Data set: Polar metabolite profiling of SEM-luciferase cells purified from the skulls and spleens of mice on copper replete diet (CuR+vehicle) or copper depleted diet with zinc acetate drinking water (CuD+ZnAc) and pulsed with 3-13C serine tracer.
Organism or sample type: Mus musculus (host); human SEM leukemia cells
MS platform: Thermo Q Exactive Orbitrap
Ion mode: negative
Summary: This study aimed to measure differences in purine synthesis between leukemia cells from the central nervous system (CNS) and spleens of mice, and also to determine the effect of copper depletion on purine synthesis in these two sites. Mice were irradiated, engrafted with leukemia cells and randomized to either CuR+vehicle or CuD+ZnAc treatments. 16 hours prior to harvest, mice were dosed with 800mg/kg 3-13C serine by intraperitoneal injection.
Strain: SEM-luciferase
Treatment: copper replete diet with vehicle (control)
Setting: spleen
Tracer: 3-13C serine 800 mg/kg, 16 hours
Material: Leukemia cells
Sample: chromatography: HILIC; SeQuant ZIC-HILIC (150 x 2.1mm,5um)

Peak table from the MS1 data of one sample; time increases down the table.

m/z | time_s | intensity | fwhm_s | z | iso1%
422.076 | 570 | 7.0e5 | 11 | - | -
337.043 | 570 | 5.8e5 | 40 | - | -
435.056 | 570 | 5.7e5 | 7 | - | -
298.071 | 570 | 5.1e5 | 13 | - | -
275.014 | 570 | 3.9e5 | 31 | - | -
346.026 | 570 | 3.8e5 | 6 | - | -
202.073 | 571 | 2.9e6 | 19 | - | -
292.021 | 571 | 1.1e6 | 10 | - | -
888.120 | 571 | 9.6e5 | 10 | - | -
320.358 | 571 | 8.6e5 | 15 | 3 | 68
515.107 | 571 | 8.0e5 | 8 | - | -
464.049 | 571 | 6.7e5 | 10 | - | -
171.042 | 571 | 6.7e5 | 21 | - | -
211.035 | 571 | 6.4e5 | 24 | - | -
708.065 | 571 | 5.0e5 | 13 | - | -
153.020 | 571 | 3.8e5 | 46 | - | -
435.546 | 571 | 3.7e5 | 17 | - | -
372.033 | 571 | 3.5e5 | 6 | - | -
481.041 | 572 | 4.6e6 | 16 | 2 | 46
557.081 | 572 | 2.9e6 | 10 | 1 | 26
332.040 | 572 | 2.5e6 | 13 | - | -
354.022 | 572 | 1.4e6 | 9 | - | -
191.012 | 572 | 1.0e6 | 8 | - | -
205.160 | 572 | 8.4e5 | 48 | - | -
222.485 | 572 | 7.9e5 | 16 | - | -
567.044 | 572 | 5.0e5 | 13 | - | -
495.042 | 572 | 5.0e5 | 10 | - | -
112.052 | 572 | 4.5e5 | 52 | - | -
310.011 | 572 | 4.3e5 | 5 | - | -
414.059 | 572 | 4.3e5 | 5 | - | -
455.074 | 572 | 4.1e5 | 14 | - | -
849.087 | 572 | 4.0e5 | 7 | - | -
251.041 | 572 | 3.7e5 | 16 | - | -
283.068 | 572 | 2.4e5 | 8 | - | -
381.544 | 574 | 4.1e6 | 17 | 2 | 30
323.079 | 574 | 2.6e6 | 15 | 1 | 10
270.039 | 574 | 1.8e6 | 10 | - | -
523.074 | 574 | 1.7e6 | 16 | - | -
755.105 | 574 | 1.4e6 | 7 | - | -
314.029 | 574 | 1.1e6 | 16 | - | -
175.018 | 574 | 8.5e5 | 33 | - | -
274.011 | 574 | 7.4e5 | 8 | - | -
140.003 | 574 | 6.0e5 | 17 | - | -
139.967 | 574 | 5.1e5 | 9 | - | -
310.032 | 574 | 5.0e5 | 11 | - | -
116.036 | 574 | 4.9e5 | 56 | - | -
291.084 | 574 | 3.8e5 | 5 | - | -
87.010 | 574 | 3.8e5 | 7 | - | -
198.062 | 574 | 3.2e5 | 41 | - | -
189.041 | 574 | 3.1e5 | 6 | - | -
821.111 | 574 | 3.0e5 | 6 | - | -
243.028 | 575 | 4.1e6 | 13 | 1 | 6
100.041 | 575 | 1.1e6 | 59 | - | -
510.043 | 575 | 8.9e5 | 13 | - | -
384.132 | 575 | 6.6e5 | 13 | - | -
318.988 | 575 | 5.1e5 | 9 | - | -
284.269 | 575 | 4.3e5 | 29 | - | -
196.062 | 575 | 4.3e5 | 79 | - | -
189.052 | 575 | 3.7e5 | 14 | - | -
410.029 | 575 | 3.5e5 | 15 | - | -
173.515 | 575 | 3.2e5 | 9 | - | -
377.035 | 576 | 4.0e6 | 13 | 2 | 33
770.104 | 576 | 3.1e6 | 10 | 1 | 42
155.001 | 576 | 3.1e6 | 11 | - | -
444.034 | 576 | 2.8e6 | 10 | - | -
141.009 | 576 | 1.7e6 | 15 | - | -
217.990 | 576 | 1.2e6 | 14 | - | -
896.121 | 576 | 1.1e6 | 9 | - | -
288.050 | 576 | 1.1e6 | 14 | - | -
464.099 | 576 | 1.0e6 | 14 | - | -
369.023 | 576 | 8.5e5 | 16 | - | -
605.118 | 576 | 7.2e5 | 10 | - | -
411.060 | 576 | 7.1e5 | 11 | - | -
229.084 | 576 | 6.0e5 | 16 | - | -
282.029 | 576 | 5.3e5 | 11 | - | -
568.987 | 576 | 5.2e5 | 21 | - | -
962.132 | 576 | 5.1e5 | 8 | - | -
312.027 | 576 | 4.3e5 | 13 | - | -
541.073 | 576 | 4.1e5 | 13 | - | -
240.052 | 576 | 4.0e5 | 26 | - | -
836.113 | 576 | 3.8e5 | 9 | - | -
338.027 | 576 | 3.4e5 | 10 | - | -
473.060 | 576 | 3.2e5 | 8 | - | -
227.203 | 576 | 3.2e5 | 18 | - | -
168.031 | 576 | 2.8e5 | 10 | - | -
143.108 | 576 | 2.7e5 | 8 | - | -
911.123 | 577 | 3.0e6 | 8 | 1 | 43
695.093 | 577 | 2.9e6 | 11 | 1 | 44
275.126 | 577 | 1.6e6 | 13 | - | -
629.082 | 577 | 1.4e6 | 10 | - | -
986.133 | 577 | 1.4e6 | 8 | - | -
524.077 | 577 | 5.9e5 | 13 | - | -
726.075 | 577 | 5.8e5 | 6 | - | -
977.133 | 577 | 4.3e5 | 9 | - | -
792.084 | 577 | 4.2e5 | 7 | - | -
867.097 | 577 | 3.9e5 | 5 | - | -
199.020 | 577 | 3.9e5 | 7 | - | -
530.107 | 577 | 3.7e5 | 13 | - | -
837.113 | 577 | 3.7e5 | 7 | - | -
241.961 | 577 | 3.5e5 | 13 | - | -
154.063 | 577 | 3.4e5 | 10 | - | -
231.052 | 577 | 3.4e5 | 17 | - | -
197.913 | 577 | 3.2e5 | 24 | - | -
187.025 | 577 | 2.8e5 | 13 | - | -
845.115 | 578 | 4.2e6 | 8 | 1 | 25
563.072 | 578 | 3.8e6 | 9 | 1 | 16
347.063 | 578 | 7.7e5 | 7 | - | -
312.173 | 578 | 7.5e5 | 63 | - | -
175.989 | 578 | 7.3e5 | 13 | - | -
585.054 | 578 | 7.2e5 | 9 | - | -
651.064 | 578 | 6.2e5 | 9 | - | -
124.041 | 578 | 5.4e5 | 60 | - | -
154.051 | 578 | 4.7e5 | 21 | - | -
184.062 | 578 | 3.8e5 | 52 | - | -
171.030 | 578 | 3.6e5 | 9 | - | -
407.085 | 578 | 2.7e5 | 7 | - | -
173.518 | 579 | 2.5e6 | 11 | - | -
140.017 | 579 | 1.8e6 | 15 | - | -
755.078 | 579 | 1.5e6 | 18 | 1 | 52
161.010 | 579 | 1.2e6 | 83 | - | -
316.045 | 579 | 1.1e6 | 15 | - | -
489.995 | 579 | 8.7e5 | 19 | - | -
139.968 | 579 | 7.8e5 | 11 | - | -
239.035 | 579 | 7.0e5 | 14 | - | -
347.059 | 579 | 6.0e5 | 8 | - | -
281.053 | 579 | 3.4e5 | 15 | - | -
199.171 | 579 | 3.2e5 | 46 | - | -
154.994 | 579 | 2.9e5 | 7 | - | -
80.965 | 581 | 2.4e6 | 53 | - | -
140.020 | 581 | 1.0e6 | 15 | - | -
231.028 | 581 | 8.4e5 | 11 | - | -
454.573 | 581 | 7.9e5 | 17 | - | -
630.078 | 581 | 7.7e5 | 9 | - | -
403.557 | 581 | 6.4e5 | 14 | - | -
254.699 | 581 | 4.4e5 | 19 | - | -
333.020 | 581 | 4.1e5 | 25 | - | -
259.047 | 581 | 4.0e5 | 55 | - | -
285.026 | 581 | 3.7e5 | 31 | - | -
184.026 | 581 | 3.6e5 | 15 | - | -
203.076 | 581 | 3.1e5 | 16 | - | -
166.051 | 581 | 2.9e5 | 26 | - | -
140.008 | 582 | 2.3e6 | 14 | - | -
555.065 | 582 | 1.6e6 | 11 | 1 | 23
161.994 | 582 | 1.1e6 | 17 | - | -
943.092 | 582 | 7.6e5 | 6 | - | -
154.981 | 582 | 7.5e5 | 17 | - | -
149.028 | 582 | 5.9e5 | 18 | - | -
378.038 | 582 | 5.5e5 | 21 | - | -
379.009 | 583 | 3.3e6 | 8 | - | -
661.050 | 583 | 2.7e6 | 7 | 1 | 13
802.071 | 583 | 1.6e6 | 7 | - | -
399.045 | 583 | 1.1e6 | 13 | - | -
868.081 | 583 | 8.3e5 | 5 | 1 | 52
228.997 | 583 | 4.5e5 | 8 | - | -
219.052 | 583 | 4.0e5 | 23 | - | -
224.057 | 583 | 2.9e5 | 14 | - | -
382.551 | 583 | 2.7e5 | 10 | - | -
400.991 | 584 | 1.5e6 | 9 | - | -
520.029 | 584 | 1.3e6 | 7 | - | -
415.039 | 584 | 1.1e6 | 7 | - | -
727.060 | 584 | 9.1e5 | 7 | 1 | 74
900.049 | 584 | 8.6e5 | 5 | - | -
586.038 | 584 | 5.5e5 | 6 | - | -
542.010 | 584 | 5.2e5 | 7 | - | -
201.041 | 584 | 2.5e5 | 13 | - | -
618.008 | 585 | 3.2e6 | 7 | 1 | 11
759.030 | 585 | 2.2e6 | 7 | 1 | 19
424.043 | 585 | 1.9e6 | 9 | - | -
857.007 | 585 | 1.6e6 | 7 | - | -
197.978 | 585 | 1.2e6 | 22 | - | -
825.037 | 585 | 8.1e5 | 6 | - | -
498.968 | 585 | 6.6e5 | 8 | - | -
521.060 | 585 | 5.9e5 | 16 | - | -
396.973 | 585 | 5.6e5 | 7 | - | -
421.057 | 585 | 4.5e5 | 8 | - | -
197.972 | 585 | 3.9e5 | 14 | - | -
225.041 | 585 | 3.3e5 | 16 | - | -
467.000 | 585 | 3.1e5 | 5 | - | -
715.986 | 586 | 4.3e6 | 8 | 1 | 13
229.013 | 586 | 3.8e6 | 20 | - | -
259.971 | 586 | 3.0e6 | 18 | - | -
476.986 | 586 | 1.8e6 | 11 | - | -
453.995 | 586 | 9.2e5 | 8 | - | -
684.017 | 586 | 8.8e5 | 8 | - | -
307.990 | 586 | 6.9e5 | 62 | - | -
201.052 | 586 | 6.7e5 | 13 | - | -
596.946 | 586 | 5.7e5 | 9 | - | -
118.999 | 586 | 5.4e5 | 48 | - | -
381.050 | 586 | 4.9e5 | 15 | - | -
178.993 | 586 | 4.4e5 | 24 | - | -
519.033 | 586 | 4.4e5 | 10 | - | -
923.014 | 586 | 4.0e5 | 7 | - | -
249.062 | 586 | 3.0e5 | 13 | - | -
341.090 | 586 | 2.9e5 | 11 | - | -
198.004 | 586 | 2.2e5 | 16 | - | -
574.965 | 587 | 3.2e6 | 9 | 1 | 10
288.998 | 587 | 3.1e6 | 16 | - | -
422.028 | 587 | 3.0e6 | 9 | - | -
813.964 | 587 | 2.5e6 | 8 | 1 | 19
357.949 | 587 | 2.0e6 | 20 | - | -
